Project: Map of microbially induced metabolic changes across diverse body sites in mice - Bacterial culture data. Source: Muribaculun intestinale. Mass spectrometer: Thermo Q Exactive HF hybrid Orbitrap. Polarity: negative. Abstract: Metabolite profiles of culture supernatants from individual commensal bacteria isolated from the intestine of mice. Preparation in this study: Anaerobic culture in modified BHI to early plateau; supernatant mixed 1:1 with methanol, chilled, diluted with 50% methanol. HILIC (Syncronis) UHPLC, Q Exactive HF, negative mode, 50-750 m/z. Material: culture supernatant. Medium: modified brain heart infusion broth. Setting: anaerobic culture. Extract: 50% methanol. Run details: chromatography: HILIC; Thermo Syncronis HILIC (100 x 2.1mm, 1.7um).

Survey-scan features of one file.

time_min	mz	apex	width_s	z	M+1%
3.69	399.150	1.9e4	6	-	-
3.69	221.053	1.8e4	9	-	-
3.69	200.069	1.5e4	8	-	-
3.69	138.055	1.3e4	6	-	-
3.69	257.030	1.2e4	8	-	-
3.69	325.125	1.1e4	6	-	-
3.70	296.955	6.9e4	11	1	8
3.70	379.134	4.4e4	8	1	12
3.70	325.040	3.3e4	8	1	19
3.70	258.023	3.3e4	8	1	25
3.70	222.810	2.7e4	14	-	-
3.70	337.958	2.4e4	13	-	-
3.70	224.055	2.1e4	6	-	-
3.70	286.927	1.6e4	13	-	-
3.71	236.092	6.1e4	6	1	11
3.71	173.007	6.0e4	11	-	-
3.71	303.058	3.4e4	6	-	-
3.71	100.926	2.1e4	3	-	-
3.72	155.034	5.2e4	6	-	-
3.72	108.020	4.0e4	10	-	-
3.72	208.984	2.4e4	12	-	-
3.72	100.915	1.6e4	14	-	-
3.72	231.043	1.3e4	8	-	-
3.72	196.072	1.2e4	9	-	-
3.74	306.093	4.8e4	22	1	11
3.74	151.013	1.2e4	8	-	-
3.74	398.101	1.1e4	6	-	-
3.74	237.045	1.0e4	10	-	-
3.75	151.060	4.8e4	13	-	-
3.75	263.038	1.8e4	11	-	-
3.75	318.937	1.7e4	10	-	-
3.75	119.036	1.6e4	19	-	-
3.75	367.149	1.3e4	8	-	-
3.75	266.825	1.1e4	4	-	-
3.76	116.035	6.5e4	11	-	-
3.76	225.913	5.1e4	20	-	-
3.76	162.022	1.7e4	6	-	-
3.76	178.871	1.6e4	18	-	-
3.77	150.991	2.6e4	9	-	-
3.77	100.926	2.2e4	4	-	-
3.78	222.810	5.8e4	5	-	-
3.78	150.991	2.2e4	5	-	-
3.79	267.855	3.8e4	12	-	-
3.79	231.076	2.4e4	7	-	-
3.81	247.108	1.3e4	8	-	-
3.82	222.810	5.5e4	4	-	-
3.82	215.103	3.9e4	8	1	13
3.82	285.054	1.3e4	6	-	-
3.83	151.947	1.2e4	17	-	-
3.84	93.009	7.4e4	12	-	-
3.86	148.007	4.7e4	7	-	-
3.86	309.173	1.8e4	5	-	-
3.86	158.903	1.1e4	20	-	-
3.87	93.045	9.8e4	11	1	5
3.87	249.807	2.4e4	6	-	-
3.87	230.066	2.3e4	6	-	-
3.87	89.040	1.6e4	21	-	-
3.87	297.934	1.4e4	12	-	-
3.88	159.077	8.0e4	5	-	-
3.88	290.862	5.3e4	12	-	-
3.88	176.874	4.9e4	27	-	-
3.88	270.941	3.1e4	46	-	-
3.88	269.853	2.4e4	13	-	-
3.88	160.841	2.4e4	30	-	-
3.88	229.047	2.1e4	9	-	-
3.88	216.821	1.4e4	18	-	-
3.88	353.199	1.1e4	4	-	-
3.89	129.016	2.4e4	42	-	-
3.89	299.033	2.0e4	6	-	-
3.89	193.071	1.6e4	7	-	-
3.89	292.859	1.5e4	12	-	-
3.90	325.118	2.0e4	9	-	-
3.90	208.850	1.8e4	5	-	-
3.92	185.844	2.5e4	9	-	-
3.92	156.066	2.3e4	7	-	-
3.92	97.968	1.3e4	9	-	-
3.92	218.854	1.1e4	7	-	-
3.93	206.854	9.0e4	4	-	-
3.93	229.860	6.7e4	4	-	-
3.93	155.906	6.6e4	18	-	-
3.93	256.093	5.4e4	8	1	10
3.93	262.833	4.7e4	4	-	-
3.93	285.839	4.3e4	4	-	-
3.93	200.880	3.7e4	7	-	-
3.93	245.817	3.5e4	9	-	-
3.93	293.178	3.4e4	4	-	-
3.93	313.868	3.4e4	6	-	-
3.93	159.898	3.2e4	19	1	17
3.93	268.821	3.1e4	4	-	-
3.93	274.857	3.1e4	4	-	-
3.93	182.873	2.5e4	9	-	-
3.93	343.081	1.8e4	4	-	-
3.93	214.934	1.5e4	17	-	-
3.93	197.886	1.5e4	4	-	-
3.93	183.885	1.4e4	7	-	-
3.93	271.901	1.3e4	4	-	-
3.93	265.830	1.2e4	6	-	-
3.93	215.875	1.2e4	3	-	-
3.93	265.828	1.1e4	4	-	-
3.94	159.896	5.7e4	17	-	-
3.94	186.903	5.6e4	15	-	-
3.94	183.847	4.1e4	11	-	-
3.94	203.905	3.3e4	5	-	-
3.94	239.827	2.6e4	11	-	-
3.94	142.913	2.5e4	14	-	-
3.94	196.097	2.0e4	7	-	-
3.94	288.834	2.0e4	4	-	-
3.94	121.913	1.8e4	6	-	-
3.94	202.898	1.5e4	10	-	-
3.94	216.882	1.2e4	2	-	-
3.95	251.851	1.8e4	9	-	-
3.96	187.071	6.5e4	10	1	8
3.96	222.810	6.0e4	4	-	-
3.96	113.035	5.9e4	9	-	-
3.96	184.072	4.5e4	8	-	-
3.96	296.098	3.8e4	3	-	-
3.96	276.053	3.5e4	6	-	-
3.96	143.045	2.4e4	9	-	-
3.96	114.055	1.8e4	8	-	-
3.98	265.147	6.9e4	4	1	11
3.98	249.807	3.2e4	7	-	-
3.98	216.087	3.0e4	7	-	-
3.98	162.838	2.1e4	53	-	-
3.98	93.009	1.3e4	21	-	-
3.99	238.032	1.9e4	6	-	-
3.99	264.086	1.3e4	5	-	-
4.00	157.870	2.4e4	10	-	-
4.00	136.862	1.3e4	4	-	-
4.01	146.045	4.1e4	7	-	-
4.01	292.081	2.6e4	5	-	-
4.01	247.108	1.7e4	7	-	-
4.01	477.102	1.4e4	7	-	-
4.01	285.063	1.3e4	7	-	-
4.01	310.095	1.3e4	7	-	-
4.03	157.011	1.1e5	53	-	-
4.03	274.118	1.1e5	7	1	14
4.03	295.092	1.0e5	7	-	-
4.03	100.926	4.4e4	13	-	-
4.03	246.846	2.7e4	5	-	-
4.03	219.076	2.4e4	7	-	-
4.03	153.868	1.9e4	8	-	-
4.03	248.059	1.8e4	6	-	-
4.03	146.982	1.6e4	20	-	-
4.03	255.821	1.6e4	8	-	-
4.03	201.037	1.6e4	20	-	-
4.03	347.090	1.4e4	6	-	-
4.03	145.061	1.3e4	7	-	-
4.03	388.168	1.1e4	7	-	-
4.03	299.918	1.0e4	58	-	-
4.04	61.988	8.9e4	25	-	-
4.04	312.191	5.2e4	7	-	-
4.04	244.849	2.6e4	6	-	-
4.04	184.934	2.1e4	7	-	-
4.04	257.818	1.7e4	7	-	-
4.04	136.862	1.4e4	8	-	-
4.04	320.124	1.4e4	6	-	-
4.04	102.056	1.3e4	7	-	-
4.04	101.924	1.0e4	14	-	-
4.06	387.164	5.1e4	8	-	-
4.06	257.113	3.4e4	7	-	-
4.06	183.040	2.8e4	5	-	-
4.06	244.081	2.2e4	7	-	-
4.06	275.064	1.6e4	5	-	-
4.06	387.139	1.6e4	6	-	-
4.06	352.150	1.3e4	12	-	-
4.06	284.037	1.2e4	4	-	-
4.06	380.712	1.2e4	9	-	-
4.06	292.093	1.2e4	4	-	-
4.08	227.103	9.1e4	6	1	10
4.08	107.025	3.5e4	9	-	-
4.08	269.853	2.1e4	6	-	-
4.10	249.807	5.1e4	7	-	-
4.10	201.087	2.5e4	16	-	-
4.10	121.051	1.7e4	3	-	-
4.10	172.946	1.6e4	43	-	-
4.10	321.063	1.2e4	7	-	-
4.10	314.134	1.1e4	11	-	-
4.13	249.807	4.8e4	7	-	-
4.13	266.826	4.3e4	4	-	-
4.13	183.847	1.8e4	14	-	-
4.13	172.961	1.5e4	5	-	-
4.13	188.056	1.5e4	11	-	-
4.13	227.016	1.3e4	6	-	-
4.14	318.736	8.7e4	13	-	-
4.14	226.829	8.5e4	7	-	-
4.14	182.990	7.9e4	7	-	-
4.14	222.076	5.3e4	5	-	-
4.14	212.038	4.6e4	6	-	-
4.14	198.022	3.1e4	6	-	-
4.14	226.799	2.1e4	25	-	-
4.14	260.933	1.5e4	5	-	-
4.14	242.854	1.3e4	9	-	-
4.14	309.069	1.2e4	6	-	-
4.14	351.706	1.1e4	8	-	-
4.16	132.900	5.2e4	17	-	-
4.16	421.145	3.8e4	6	1	25
4.16	341.893	3.7e4	14	-	-
4.16	293.178	3.0e4	7	-	-
4.16	305.916	2.9e4	23	-	-
4.16	311.097	2.5e4	16	-	-
4.16	168.066	2.0e4	9	-	-
4.16	212.055	1.9e4	8	-	-
4.16	228.798	1.8e4	30	-	-
4.16	309.173	1.7e4	6	-	-
4.16	157.930	1.5e4	37	-	-
4.16	215.103	1.4e4	5	-	-
4.16	230.066	1.3e4	5	-	-
4.16	402.139	1.3e4	5	-	-
4.16	482.114	1.2e4	7	-	-
4.16	439.218	1.1e4	11	-	-
4.16	138.889	1.1e4	14	-	-
4.17	243.819	9.1e4	13	-	-
4.17	229.951	7.7e4	33	-	-
4.17	293.048	4.2e4	10	-	-
4.17	303.919	4.2e4	29	-	-
4.17	225.913	4.0e4	31	-	-
4.17	197.092	2.9e4	5	-	-
4.17	214.928	2.3e4	8	-	-
4.17	251.851	2.1e4	12	-	-
4.17	113.988	1.5e4	37	-	-
4.17	345.119	1.4e4	7	-	-
4.17	100.915	1.2e4	7	-	-
4.17	258.923	1.2e4	9	-	-
4.18	255.071	7.4e4	14	1	9
4.18	213.087	3.9e4	6	-	-
4.18	137.891	3.7e4	16	-	-
4.18	299.113	3.1e4	7	-	-
4.18	339.896	3.1e4	17	-	-
4.18	91.028	1.6e4	34	-	-
4.18	182.009	1.4e4	6	-	-
4.18	230.951	1.2e4	22	-	-
4.19	186.903	6.0e4	10	-	-
4.19	284.980	1.9e4	8	-	-
4.19	207.038	1.6e4	7	-	-
4.19	151.947	1.1e4	19	-	-
4.19	198.076	1.1e4	6	-	-
4.20	265.147	6.2e4	6	1	16
4.20	314.113	3.1e4	6	-	-
4.20	95.013	2.8e4	14	-	-
4.20	197.066	2.3e4	11	-	-
4.20	277.972	1.5e4	21	-	-
4.20	362.902	1.3e4	17	-	-
4.20	201.876	1.3e4	12	-	-
4.20	236.894	1.2e4	15	-	-
4.20	83.013	1.1e4	14	-	-
4.21	391.134	8.2e4	7	1	18
4.21	191.049	7.8e4	5	-	-
4.21	148.043	6.4e4	5	-	-
4.21	155.906	5.7e4	11	-	-
4.21	253.043	5.2e4	8	-	-
4.21	319.982	5.0e4	15	-	-
4.21	273.977	3.6e4	17	-	-
4.21	328.186	3.4e4	6	1	18
4.21	371.111	3.2e4	5	-	-
4.21	390.178	3.1e4	9	1	21
4.21	259.900	1.7e4	9	-	-
4.21	385.908	1.4e4	8	-	-
4.21	159.869	1.3e4	21	-	-
4.21	73.029	1.2e4	17	-	-
4.21	508.249	1.2e4	6	-	-
4.21	350.107	1.1e4	16	-	-
4.22	238.038	6.4e4	8	-	-
4.22	125.024	5.0e4	14	-	-
4.22	274.857	4.7e4	8	-	-
4.22	141.066	3.2e4	6	-	-
4.22	412.171	3.0e4	8	-	-
4.22	424.030	2.9e4	12	-	-
4.22	208.060	2.8e4	8	-	-
4.22	201.051	2.1e4	8	-	-
4.22	121.913	2.1e4	11	-	-
4.22	279.980	2.0e4	11	-	-
4.22	332.004	1.8e4	13	-	-
4.22	291.097	1.7e4	6	-	-
4.22	388.123	1.4e4	7	-	-
4.22	292.054	1.3e4	7	-	-
4.22	159.915	1.2e4	9	-	-
4.23	84.951	1.1e5	8	-	-
4.23	313.868	5.5e4	8	-	-
4.23	263.016	4.5e4	8	-	-
4.23	151.060	3.8e4	12	-	-
4.23	308.097	2.7e4	19	-	-
4.23	287.087	2.4e4	10	-	-
4.23	238.020	2.1e4	6	-	-
4.23	200.880	1.8e4	10	-	-
4.23	411.223	1.4e4	5	-	-
4.23	468.098	1.3e4	7	-	-
4.23	97.968	1.3e4	10	-	-
4.23	97.029	1.3e4	14	-	-
4.23	98.949	1.2e4	16	-	-
4.24	85.029	7.3e4	14	-	-
4.24	182.873	5.1e4	10	-	-
4.24	114.934	3.9e4	105	-	-
4.24	229.860	3.6e4	7	-	-
4.24	206.854	3.5e4	10	-	-
4.24	349.932	2.3e4	8	-	-
4.24	179.879	1.9e4	9	-	-
4.24	285.839	1.9e4	7	-	-
4.24	262.833	1.5e4	9	-	-
4.24	245.816	1.2e4	8	-	-
4.24	185.844	1.1e4	14	-	-
4.24	268.821	1.1e4	8	-	-
4.24	248.858	1.1e4	8	-	-
4.25	376.163	6.4e4	9	1	15
4.25	388.186	5.1e4	8	1	23
4.25	305.086	5.1e4	7	-	-
4.25	290.862	4.9e4	11	-	-
4.25	218.032	4.0e4	14	1	22
4.25	142.913	3.7e4	12	-	-
4.25	203.905	3.6e4	10	-	-
4.25	114.027	3.3e4	15	-	-
4.25	57.967	2.5e4	6	-	-
4.25	213.123	2.1e4	12	-	-
4.25	390.102	1.9e4	7	-	-
4.25	343.081	1.9e4	10	-	-
4.25	301.833	1.7e4	9	-	-
4.25	292.859	1.4e4	11	-	-
4.25	392.981	1.4e4	8	-	-
4.25	440.111	1.3e4	10	-	-
4.25	393.186	1.3e4	8	-	-
4.25	324.839	1.3e4	8	-	-
4.25	178.920	1.2e4	38	-	-
4.25	343.060	1.2e4	6	-	-
4.25	167.836	1.1e4	23	-	-
4.25	241.860	1.1e4	9	-	-
4.25	399.169	1.1e4	7	-	-
4.25	208.851	1.0e4	9	-	-
4.26	88.040	5.0e4	6	-	-
4.26	162.048	4.5e4	16	-	-
4.26	341.063	3.0e4	8	-	-
4.26	311.108	2.6e4	5	-	-
4.26	227.065	2.6e4	16	-	-
4.26	301.103	2.5e4	5	-	-
4.26	326.926	2.3e4	12	-	-
4.26	520.249	1.6e4	9	-	-
4.26	169.833	1.4e4	14	-	-
4.26	126.952	1.2e4	7	-	-
4.26	313.175	1.2e4	3	-	-
4.26	247.042	1.1e4	15	-	-
4.27	118.924	8.7e4	29	-	-
4.27	179.011	3.7e4	7	-	-
4.27	131.046	3.3e4	6	-	-
4.27	89.008	2.8e4	7	-	-
4.27	241.972	2.6e4	30	-	-
4.27	239.996	1.7e4	7	-	-
4.27	181.062	1.2e4	14	-	-
4.27	214.973	1.1e4	14	-	-
4.27	260.112	1.1e4	7	-	-
4.29	334.998	3.5e4	14	-	-
4.29	157.871	3.4e4	24	-	-
4.29	425.202	1.6e4	10	-	-
4.29	173.962	1.4e4	43	-	-
4.29	183.029	1.3e4	7	-	-
4.29	95.050	1.1e4	7	-	-
4.30	168.989	3.4e4	4	-	-
4.30	85.999	3.2e4	19	-	-
4.30	212.978	2.6e4	4	-	-
4.31	461.107	3.7e4	7	1	25
4.31	179.100	2.4e4	8	-	-
4.31	89.040	2.1e4	7	-	-
4.31	104.953	1.6e4	29	-	-
4.31	129.936	1.3e4	21	-	-
4.32	202.071	3.0e4	7	-	-
4.32	151.996	2.5e4	22	-	-
4.32	118.926	2.4e4	89	-	-
4.32	139.039	1.5e4	5	-	-
4.32	92.928	1.4e4	34	-	-
4.33	197.042	7.5e4	8	-	-
4.33	198.087	3.8e4	8	-	-
4.33	214.071	2.5e4	7	-	-
4.33	144.959	2.4e4	29	-	-
4.33	89.009	2.1e4	10	-	-
4.33	283.128	1.6e4	5	-	-
4.33	421.031	1.4e4	7	-	-
4.33	169.047	1.3e4	9	-	-
4.33	101.924	1.0e4	25	-	-
4.33	175.957	1.0e4	12	-	-
4.34	117.928	9.1e4	89	-	-
4.34	356.119	8.9e4	7	1	15
4.34	244.967	5.6e4	28	-	-
4.34	396.150	4.4e4	5	1	20
4.34	170.045	3.8e4	26	-	-
4.34	329.083	2.9e4	7	-	-
4.34	366.013	2.4e4	7	-	-
4.34	394.000	1.9e4	6	-	-
4.34	228.980	1.9e4	6	-	-
4.34	79.957	1.7e4	8	-	-
4.34	274.985	1.6e4	8	-	-
4.34	454.137	1.6e4	7	-	-
4.34	180.972	1.4e4	26	-	-
4.34	452.151	1.1e4	5	-	-
4.34	257.982	1.1e4	26	-	-
4.35	165.018	1.0e5	7	1	6
4.35	313.091	4.7e4	7	-	-
4.35	121.029	3.9e4	6	-	-
4.35	259.129	3.1e4	6	-	-
4.35	101.941	1.5e4	32	-	-
4.35	229.915	1.2e4	66	-	-
4.36	425.239	5.7e4	8	1	20
4.36	496.177	3.6e4	5	-	-
4.36	237.039	3.1e4	5	-	-
